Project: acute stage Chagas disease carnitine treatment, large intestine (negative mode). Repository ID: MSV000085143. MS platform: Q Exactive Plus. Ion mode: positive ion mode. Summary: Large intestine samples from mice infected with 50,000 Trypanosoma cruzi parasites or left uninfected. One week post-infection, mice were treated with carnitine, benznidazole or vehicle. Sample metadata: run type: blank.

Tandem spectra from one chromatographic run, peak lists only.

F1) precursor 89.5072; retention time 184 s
top: 72.0813
mid: 70.0657; 77.9993; 87.0044
low: 57.0580; 62.0608; 72.0449; 72.9375

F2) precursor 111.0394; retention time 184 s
top: 88.0046
mid: 78.9994; 97.0098
low: 56.9654; 57.9354; 68.0500; 83.0607; 98.9617

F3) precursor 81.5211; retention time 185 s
top: 56.9654
mid: 53.0391; 70.0130; 79.0547
low: 53.0028; 59.0069; 79.0183

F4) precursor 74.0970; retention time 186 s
top: 74.0969
high: 56.0501
mid: 57.0341
low: 57.0454; 57.0705

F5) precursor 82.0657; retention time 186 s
top: 56.9654
high: 71.0295; 82.0655
mid: 53.0029
low: 55.0549; 59.0070; 62.0245; 67.0422; 70.0129; 79.0182; 80.0580

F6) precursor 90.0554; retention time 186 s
top: 72.0813
mid: 56.9655; 70.0657
low: 57.0580; 62.0608; 70.0131; 72.0450; 79.0185; 87.0044; 90.0553

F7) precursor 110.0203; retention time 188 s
top: 87.0044
high: 77.9992
low: 68.9938; 72.9375; 82.0655; 90.9479; 92.0499; 96.0095

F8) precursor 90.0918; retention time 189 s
top: 72.0813
high: 90.0917
mid: 56.9654; 70.0656
low: 56.0501; 57.0580; 62.0607; 70.0131; 72.0449; 79.0183; 87.0044

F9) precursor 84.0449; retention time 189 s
top: 84.0448
high: 56.0501
low: 53.0029; 55.0548; 59.0122; 63.0344; 73.9339

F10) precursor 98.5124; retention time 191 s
top: 56.9654; 87.0044
high: 77.9992
mid: 56.0502; 70.0656; 71.0495; 72.9375; 90.9480
low: 55.0548; 80.0498; 81.0450; 81.0701; 82.0288; 96.0095

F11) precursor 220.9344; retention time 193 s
top: 90.9769
mid: 69.9212
low: 56.9654; 81.0702; 91.0544; 93.0701; 95.0860; 104.1074; 105.0705; 119.0854; 161.1321; 174.9840; 175.0274; 203.1431

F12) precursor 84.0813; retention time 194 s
top: 84.0811
high: 56.0502
low: 53.0028

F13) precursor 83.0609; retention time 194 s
top: 83.0608
mid: 55.0549; 56.0501; 71.0295
low: 60.9584; 62.0242

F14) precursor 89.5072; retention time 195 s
top: 72.0813
mid: 70.0657; 77.9992; 87.0044
low: 57.0579; 62.0607; 72.0449; 72.9375

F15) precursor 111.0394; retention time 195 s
top: 88.0045
mid: 78.9993; 97.0098
low: 57.9354; 83.0607; 98.9617

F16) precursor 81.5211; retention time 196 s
top: 56.9654
mid: 53.0392; 79.0547
low: 53.0029; 54.0342; 70.0130; 79.0182

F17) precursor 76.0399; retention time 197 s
top: 58.0658; 76.0398
high: 58.0294
low: 56.0503; 57.3858; 59.0371; 62.4885

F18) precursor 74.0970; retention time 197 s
top: 74.0969
high: 56.0501
mid: 57.0341
low: 57.0453; 57.0705

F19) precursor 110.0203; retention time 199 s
top: 87.0044
high: 77.9992
low: 68.9939; 72.9376; 82.0656; 90.9480; 92.0498; 96.0095

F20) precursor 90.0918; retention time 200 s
top: 72.0813
high: 90.0917
mid: 56.9655; 70.0657
low: 57.0579; 69.8914; 70.0131; 72.0448; 79.0184

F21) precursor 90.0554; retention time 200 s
top: 72.0813
mid: 56.9655; 70.0657
low: 57.0580; 62.0606; 70.0131; 72.0449; 79.0183; 90.0554

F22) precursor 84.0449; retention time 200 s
top: 84.0448
high: 56.0502
low: 53.0027; 53.9981; 55.0550; 67.0549; 69.0578; 71.0000

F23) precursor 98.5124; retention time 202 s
top: 56.9655; 87.0044
high: 77.9992
mid: 56.0502; 70.0657; 71.0497; 72.9376; 90.9483
low: 55.0185; 55.0549; 57.0341; 57.9355; 81.0703; 82.0654

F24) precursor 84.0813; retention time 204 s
top: 84.0812
high: 56.0502
low: 53.0029; 55.0549

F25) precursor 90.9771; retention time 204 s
top: 56.9654
high: 73.0846
mid: 70.0133; 79.0183
low: 68.0085; 68.0123; 71.0693; 73.0403; 88.0047; 89.0026

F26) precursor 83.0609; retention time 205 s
top: 83.0608
mid: 55.0549; 56.0501; 71.0298
low: 62.0244; 63.0626; 70.9580

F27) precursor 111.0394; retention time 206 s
top: 88.0046
mid: 78.9993; 97.0098
low: 57.9355; 83.0608; 98.9619

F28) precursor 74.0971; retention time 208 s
top: 74.0969
high: 56.0502
mid: 57.0342
low: 57.0454; 57.0705

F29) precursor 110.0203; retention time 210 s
top: 87.0044
high: 77.9992
low: 72.9376; 82.0655; 90.9481; 92.0499; 96.0096

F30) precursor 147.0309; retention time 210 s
top: 105.0337
high: 121.0284
mid: 65.0391; 93.0700; 121.0396
low: 91.0544; 93.0336; 103.0542; 107.0606; 107.0857; 121.0763; 121.1008; 131.0242; 131.0491
